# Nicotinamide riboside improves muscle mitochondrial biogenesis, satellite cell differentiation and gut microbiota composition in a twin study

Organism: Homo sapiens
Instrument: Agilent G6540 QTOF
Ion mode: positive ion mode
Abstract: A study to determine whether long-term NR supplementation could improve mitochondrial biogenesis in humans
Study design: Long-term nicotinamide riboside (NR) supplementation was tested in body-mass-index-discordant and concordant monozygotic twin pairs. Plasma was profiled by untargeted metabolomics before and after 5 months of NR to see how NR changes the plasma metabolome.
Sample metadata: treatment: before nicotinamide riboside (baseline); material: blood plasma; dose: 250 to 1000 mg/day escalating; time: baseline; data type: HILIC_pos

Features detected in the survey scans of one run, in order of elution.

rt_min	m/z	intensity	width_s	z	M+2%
2.65	333.302	9.8e2	6	-	-
2.65	209.102	9.7e2	4	-	-
2.65	231.085	9.0e2	5	-	-
2.66	199.132	5.4e2	5	-	-
2.67	571.460	8.8e2	51	-	-
2.67	189.124	6.9e2	7	-	-
2.67	760.583	6.4e2	14	-	-
2.67	237.232	5.8e2	10	-	-
2.67	396.331	4.9e2	5	-	-
2.67	251.183	4.8e2	7	-	-
2.67	629.501	4.6e2	12	-	-
2.68	226.179	1.3e3	6	-	-
2.68	212.142	1.1e3	10	-	-
2.68	351.333	5.8e2	4	-	-
2.68	347.316	4.5e2	7	-	-
2.68	484.406	4.3e2	7	-	-
2.68	280.237	4.0e2	5	-	-
2.69	119.088	6.7e2	4	-	-
2.69	243.209	4.6e2	6	-	-
2.70	565.567	7.1e2	13	-	-
2.70	245.194	3.7e2	9	-	-
2.71	409.372	8.6e2	45	-	-
2.71	365.344	5.8e2	38	-	-
2.71	309.298	5.6e2	13	-	-
2.71	150.127	4.5e2	15	-	-
2.72	199.128	7.4e2	13	-	-
2.72	145.985	7.1e2	42	-	-
2.72	274.016	6.7e2	12	-	-
2.72	288.228	5.8e2	20	-	-
2.72	440.374	5.4e2	5	-	-
2.72	364.309	4.9e2	7	-	-
2.72	300.203	4.8e2	10	-	-
2.73	129.100	5.2e2	10	-	-
2.73	90.935	5.2e2	4	-	-
2.73	679.512	4.9e2	66	-	-
2.73	408.332	4.8e2	12	-	-
2.73	672.525	4.7e2	33	-	-
2.73	145.076	4.1e2	10	-	-
2.73	218.077	3.7e2	9	-	-
2.74	572.449	3.8e2	15	-	-
2.75	143.117	9.9e2	9	-	-
2.75	363.310	8.8e2	15	-	-
2.75	192.102	6.1e2	5	-	-
2.75	131.162	5.8e2	9	-	-
2.75	157.133	5.7e2	11	-	-
2.76	272.234	6.6e2	5	-	-
2.76	312.158	5.3e2	14	-	-
2.76	256.175	5.1e2	12	-	-
2.76	146.117	4.6e2	12	-	-
2.76	251.156	3.8e2	6	-	-
2.76	170.128	3.7e2	3	-	-
2.77	311.313	1.2e3	11	-	-
2.77	280.242	5.4e2	6	-	-
2.78	318.191	1.1e3	3	-	-
2.78	171.149	5.5e2	45	-	-
2.78	265.117	4.2e2	2	-	-
2.78	289.290	3.9e2	10	-	-
2.79	224.128	9.1e2	7	-	-
2.79	336.317	9.1e2	5	-	-
2.79	378.325	8.3e2	16	-	-
2.79	385.347	4.8e2	14	-	-
2.79	127.086	4.8e2	7	-	-
2.79	250.178	4.6e2	4	-	-
2.79	136.051	4.3e2	16	-	-
2.79	708.492	4.2e2	17	-	-
2.79	651.537	3.8e2	6	-	-
2.80	490.210	6.3e2	4	-	-
2.80	398.372	4.2e2	13	-	-
2.80	211.164	4.0e2	6	-	-
2.81	158.117	1.6e3	5	-	-
2.81	276.196	1.1e3	35	-	-
2.81	425.366	9.0e2	41	-	-
2.81	354.338	3.8e2	13	-	-
2.82	707.492	8.6e2	24	-	-
2.82	484.385	5.8e2	7	-	-
2.82	234.222	5.8e2	19	-	-
2.83	887.566	6.7e2	6	1	-
2.83	181.133	5.6e2	11	-	-
2.83	251.182	4.8e2	4	-	-
2.84	167.074	1.9e3	4	-	-
2.84	144.102	1.5e3	7	-	-
2.84	336.314	1.1e3	16	-	-
2.84	160.108	7.2e2	8	-	-
2.84	114.091	6.7e2	9	-	-
2.84	229.196	5.9e2	16	-	-
2.84	665.461	4.3e2	10	-	-
2.85	909.546	1.5e3	6	1	29
2.85	931.531	6.6e2	6	-	-
2.85	283.175	5.3e2	4	-	-
2.85	625.519	5.0e2	12	-	-
2.85	157.170	4.9e2	7	-	-
2.86	226.159	1.6e3	60	-	-
2.86	243.206	5.8e2	16	-	-
2.86	267.172	4.6e2	4	-	-
2.86	119.089	4.2e2	9	-	-
2.87	336.318	1.1e3	4	-	-
2.87	280.239	4.8e2	12	-	-
2.88	347.315	4.6e2	16	-	-
2.88	356.077	4.4e2	6	-	-
2.88	255.206	4.4e2	5	-	-
2.89	377.327	1.2e3	42	-	-
2.89	322.286	7.7e2	10	-	-
2.89	111.055	4.8e2	15	-	-
2.89	760.579	3.8e2	7	1	-
2.90	262.254	6.7e2	20	-	-
2.90	565.565	6.4e2	29	-	-
2.90	386.127	5.3e2	4	-	-
2.90	440.384	4.2e2	23	-	-
2.90	623.503	3.8e2	5	-	-
2.91	384.347	1.4e3	30	-	-
2.91	227.173	1.3e3	3	-	-
2.91	229.199	6.2e2	8	-	-
2.91	585.477	5.6e2	38	-	-
2.91	319.284	4.1e2	17	-	-
2.91	450.318	3.9e2	8	-	-
2.91	288.228	3.9e2	9	-	-
2.92	236.938	5.2e2	12	-	-
2.92	265.117	4.6e2	5	-	-
2.92	266.107	4.1e2	10	-	-
2.92	454.374	4.0e2	6	-	-
2.93	282.278	7.4e2	15	-	-
2.93	166.086	6.0e2	6	-	-
2.93	688.519	4.5e2	6	-	-
2.93	234.096	4.1e2	4	-	-
2.94	203.064	6.8e2	14	-	-
2.94	386.123	5.6e2	15	-	-
2.94	185.165	3.7e2	30	-	-
2.95	162.127	4.9e2	15	-	-
2.95	224.126	3.8e2	5	-	-
2.95	128.080	3.8e2	6	-	-
2.96	599.502	1.5e3	6	-	-
2.96	239.149	1.2e3	11	-	-
2.96	881.514	9.0e2	5	1	-
2.96	391.342	6.9e2	22	-	-
2.96	195.185	6.1e2	9	-	-
2.96	364.141	5.4e2	15	-	-
2.96	322.282	4.9e2	9	-	-
2.96	107.070	4.7e2	3	-	-
2.96	430.362	4.2e2	7	-	-
2.96	148.112	3.8e2	6	-	-
2.97	378.325	7.1e2	6	-	-
2.97	158.964	7.0e2	7	-	-
2.97	494.810	5.0e2	21	-	-
2.97	330.098	5.0e2	7	-	-
2.97	199.181	4.7e2	8	-	-
2.98	628.499	8.5e2	23	-	-
2.98	174.126	6.3e2	7	-	-
2.98	237.233	6.0e2	9	-	-
2.98	251.185	4.2e2	7	-	-
2.98	141.101	4.2e2	12	-	-
2.99	381.341	7.8e2	23	-	-
2.99	193.141	7.3e2	4	-	-
2.99	181.169	6.8e2	9	-	-
2.99	59.060	4.1e2	4	-	-
3.00	142.096	5.0e2	24	-	-
3.00	156.113	4.9e2	5	-	-
3.00	229.195	4.8e2	6	-	-
3.01	231.170	6.4e2	8	-	-
3.01	538.537	5.7e2	9	-	-
3.01	334.136	5.7e2	8	-	-
3.01	542.427	4.4e2	16	-	-
3.02	114.055	8.7e2	6	-	-
3.02	199.127	6.9e2	10	-	-
3.02	133.077	5.2e2	15	-	-
3.02	195.148	4.5e2	4	-	-
3.02	114.091	4.4e2	19	-	-
3.03	227.174	1.3e3	19	-	-
3.03	319.286	6.0e2	14	-	-
3.03	181.133	5.9e2	11	-	-
3.04	197.128	5.7e2	11	-	-
3.04	206.190	3.7e2	8	-	-
3.05	337.143	9.4e2	7	-	-
3.05	454.374	7.4e2	2	-	-
3.05	672.526	5.9e2	8	-	-
3.05	213.196	5.8e2	19	-	-
3.05	266.226	5.5e2	6	-	-
3.05	262.253	5.4e2	10	-	-
3.05	396.333	4.2e2	4	-	-
3.05	746.561	4.1e2	5	-	-
3.07	105.954	1.4e3	12	-	-
3.07	150.112	8.6e2	7	-	-
3.07	309.296	6.3e2	11	-	-
3.07	167.154	5.3e2	6	-	-
3.07	157.134	4.3e2	15	-	-
3.07	372.273	4.0e2	7	-	-
3.07	290.285	3.9e2	24	-	-
3.08	150.125	5.1e2	7	-	-
3.08	208.135	4.7e2	15	-	-
3.08	127.086	4.6e2	10	-	-
3.09	358.093	8.8e2	9	-	-
3.09	382.377	6.8e2	7	-	-
3.09	251.183	5.7e2	5	-	-
3.09	300.201	5.3e2	26	-	-
3.09	484.410	4.9e2	12	-	-
3.09	250.177	4.3e2	4	-	-
3.10	603.535	7.0e2	4	-	-
3.10	123.055	4.5e2	6	-	-
3.10	265.116	4.4e2	5	-	-
3.10	349.296	3.8e2	3	-	-
3.11	336.314	1.1e3	10	-	-
3.11	229.200	6.5e2	8	-	-
3.11	391.284	5.9e2	15	-	-
3.11	213.142	5.3e2	13	-	-
3.11	257.222	5.1e2	7	-	-
3.11	528.432	4.5e2	8	-	-
3.11	172.097	4.3e2	7	-	-
3.12	125.938	1.0e3	5	-	-
3.12	199.130	6.1e2	5	-	-
3.12	469.388	6.0e2	4	-	-
3.12	760.583	5.1e2	15	-	-
3.12	119.089	4.7e2	17	-	-
3.13	86.909	1.7e3	4	-	-
3.13	425.368	8.1e2	10	-	-
3.13	282.280	8.0e2	9	-	-
3.13	497.424	7.6e2	46	-	-
3.13	242.222	5.6e2	27	-	-
3.13	398.371	4.6e2	6	-	-
3.13	675.675	4.0e2	10	-	-
3.14	266.222	7.8e2	18	-	-
3.14	109.076	7.0e2	3	-	-
3.14	139.050	5.6e2	17	-	-
3.14	538.539	5.0e2	5	-	-
3.14	127.935	4.5e2	3	-	-
3.15	664.457	1.2e3	106	-	-
3.15	272.232	6.4e2	15	-	-
3.15	378.329	5.2e2	12	-	-
3.15	385.349	5.1e2	9	-	-
3.15	283.175	4.4e2	12	-	-
3.15	105.042	3.9e2	5	-	-
3.16	193.141	5.4e2	5	-	-
3.16	340.353	4.2e2	4	-	-
3.16	222.114	4.1e2	7	-	-
3.17	114.055	1.2e3	7	-	-
3.17	484.381	4.6e2	7	-	-
3.17	236.936	3.9e2	6	-	-
3.18	132.102	1.6e3	15	-	-
3.18	325.201	6.7e2	9	-	-
3.19	129.102	8.3e2	9	-	-
3.20	351.330	6.2e2	21	-	-
3.20	206.191	3.9e2	5	-	-
3.20	157.170	3.8e2	10	-	-
3.21	144.102	1.9e3	5	-	-
3.21	168.123	8.6e2	13	-	-
3.21	158.069	5.5e2	15	-	-
3.21	280.236	4.5e2	10	-	-
3.21	60.080	3.9e2	4	-	-
3.22	391.342	8.4e2	7	-	-
3.22	575.502	6.5e2	4	1	-
3.22	577.517	4.8e2	4	1	-
3.23	289.289	4.3e2	5	-	-
3.25	244.264	4.1e2	16	-	-
3.26	358.833	1.3e3	2	-	-
3.26	281.090	8.9e2	5	-	-
3.26	274.873	7.8e2	4	-	-
3.26	392.295	5.4e2	2	-	-
3.27	376.297	1.1e3	2	-	-
3.27	526.757	1.1e3	2	-	-
3.27	701.409	1.1e3	4	-	-
3.27	266.152	7.8e2	6	-	-
3.27	466.293	7.8e2	3	-	-
3.27	378.322	5.5e2	5	-	-
3.27	1114.481	5.1e2	2	-	-
3.27	948.561	5.0e2	2	-	-
3.28	189.053	1.2e3	4	-	-
3.28	422.302	1.0e3	6	-	-
3.28	862.604	5.6e2	2	-	-
3.28	603.520	4.9e2	8	-	-
3.29	966.534	1.2e3	7	-	-
3.29	546.727	1.0e3	7	-	-
3.29	1257.398	8.6e2	5	-	-
3.29	630.687	7.8e2	7	-	-
3.29	294.845	6.8e2	3	3	-
3.29	1388.333	6.4e2	6	-	-
3.29	183.005	4.9e2	4	-	-
3.29	920.554	4.6e2	5	-	-
3.29	237.230	4.1e2	7	-	-
3.30	371.256	1.9e3	9	1	-
3.30	1214.419	1.6e3	7	-	-
3.30	473.323	1.2e3	10	-	-
3.30	385.272	1.2e3	9	1	-
3.30	1218.416	1.2e3	6	-	-
3.30	1386.336	1.1e3	7	-	-
3.30	1217.421	8.8e2	6	-	-
3.30	1006.516	7.4e2	5	1	-
3.30	243.287	7.1e2	16	-	-
3.30	575.490	7.0e2	6	-	-
3.30	714.650	6.9e2	7	-	-
3.30	837.596	4.5e2	5	-	-
3.30	1468.801	4.0e2	4	-	-
3.31	1384.338	2.0e3	6	-	-
3.31	1552.264	1.8e3	6	1	54
3.31	1468.299	1.7e3	6	-	-
3.31	80.993	1.4e3	9	-	-
3.31	1049.498	9.5e2	7	-	-
3.31	517.349	9.1e2	7	-	-
3.31	1509.282	7.2e2	5	1	-
3.31	1303.378	4.7e2	5	-	-
3.31	462.763	3.9e2	6	-	-
3.31	1092.471	3.8e2	4	-	-
3.31	838.586	3.8e2	3	-	-
3.32	1050.493	1.1e3	7	1	-
3.32	489.317	1.1e3	7	1	-
3.32	591.386	1.0e3	8	-	-
3.32	1173.434	1.0e3	4	1	68
3.32	1089.473	8.5e2	4	-	-
3.32	1427.320	7.3e2	5	1	-
3.32	635.410	6.7e2	6	-	-
3.32	1551.258	6.0e2	5	-	-
3.32	277.105	5.1e2	6	-	-
3.32	1300.880	4.9e2	4	2	-
3.32	1556.256	4.8e2	5	-	-
3.32	605.404	4.7e2	8	-	-
3.32	1593.251	4.5e2	5	1	-
3.32	430.302	4.1e2	7	-	-
3.32	1174.938	4.0e2	4	2	-
3.33	1298.380	1.5e3	7	1	-
3.33	1466.302	1.2e3	7	1	-
3.33	1382.340	1.0e3	6	1	-
3.33	921.553	9.4e2	5	-	-
3.33	1091.486	7.1e2	4	-	-
3.33	1215.421	7.0e2	7	-	-
3.33	923.555	5.7e2	5	-	-
3.33	1136.448	4.3e2	5	-	-
3.34	547.359	1.4e3	8	1	-
3.34	1134.454	1.3e3	7	-	-
3.34	1047.492	1.1e3	3	-	-
3.34	1133.458	8.4e2	6	-	-
3.34	1385.336	8.0e2	4	-	-
3.34	533.345	7.9e2	8	-	-
3.34	543.735	6.6e2	7	-	-
3.34	1425.321	6.4e2	5	-	-
3.34	1511.282	6.4e2	5	1	-
3.34	795.616	5.8e2	6	-	-
3.34	679.437	5.5e2	8	-	-
3.34	1472.297	5.0e2	5	-	-
3.34	1004.514	4.9e2	4	-	-
3.34	1259.896	4.8e2	5	2	-
3.34	189.052	4.7e2	3	-	-
3.34	627.691	4.5e2	4	-	-
3.34	53.620	4.3e2	3	-	-
3.35	503.334	2.0e3	8	1	-
3.35	445.292	1.4e3	9	-	-
3.35	376.807	1.4e3	4	-	-
3.35	1302.375	1.4e3	4	-	-
3.35	882.572	1.0e3	7	-	-
3.35	1258.397	8.7e2	4	-	-
3.35	1469.302	8.4e2	5	1	-
3.35	1342.358	7.4e2	5	1	85
3.35	577.369	7.3e2	6	-	-
3.35	561.376	7.3e2	9	-	-
3.35	1088.476	5.1e2	5	-	-
3.35	53.471	4.2e2	4	-	-
3.36	429.297	1.4e3	9	-	-
3.36	798.610	1.0e3	7	-	-
3.36	1090.480	9.1e2	5	-	-
3.36	504.333	8.6e2	6	-	-
3.36	1550.261	7.1e2	6	-	-
3.36	1219.412	5.3e2	5	1	-
3.37	401.266	1.1e3	9	-	-
3.37	592.387	4.2e2	7	-	-
3.38	196.074	9.0e2	6	-	-
3.38	786.586	8.6e2	2	-	-
3.38	357.239	7.9e2	7	-	-
3.38	416.283	6.4e2	7	-	-
3.38	265.131	5.5e2	2	-	-
3.39	280.819	1.8e3	2	-	-
3.39	189.054	9.0e2	4	-	-
3.39	266.152	8.8e2	3	-	-
3.40	205.129	1.5e3	4	-	-
3.40	139.123	1.0e3	4	-	-
3.40	350.328	9.9e2	6	-	-
3.40	409.374	4.4e2	4	-	-
3.40	129.102	4.4e2	3	-	-
3.41	861.571	1.8e3	2	-	-
3.41	859.575	1.5e3	2	-	-
3.41	857.577	1.4e3	2	-	-
3.41	880.504	1.3e3	2	-	-
3.41	903.430	1.3e3	2	-	-
3.41	987.145	1.2e3	3	-	-
3.41	842.638	1.1e3	2	-	-
3.41	836.646	1.1e3	2	-	-
3.41	863.569	1.1e3	2	-	-
3.41	878.502	1.1e3	2	-	-
3.41	284.296	1.1e3	5	-	-
3.41	924.359	1.0e3	4	-	-
3.41	899.434	9.6e2	2	-	-
3.41	901.431	9.5e2	4	-	-
3.41	947.287	8.7e2	2	-	-
3.41	920.362	7.6e2	2	-	-
3.41	884.493	7.5e2	3	-	-
3.41	786.277	7.1e2	4	-	-
3.41	858.212	5.8e2	2	-	-
3.41	962.220	5.5e2	3	-	-
3.41	865.562	4.8e2	4	-	-
3.41	907.427	4.7e2	4	-	-
3.41	886.495	4.0e2	5	-	-
3.42	1004.080	1.8e3	3	-	-
3.42	819.711	1.4e3	2	-	-
3.42	708.352	1.3e3	5	-	-
3.42	815.716	1.1e3	4	-	-
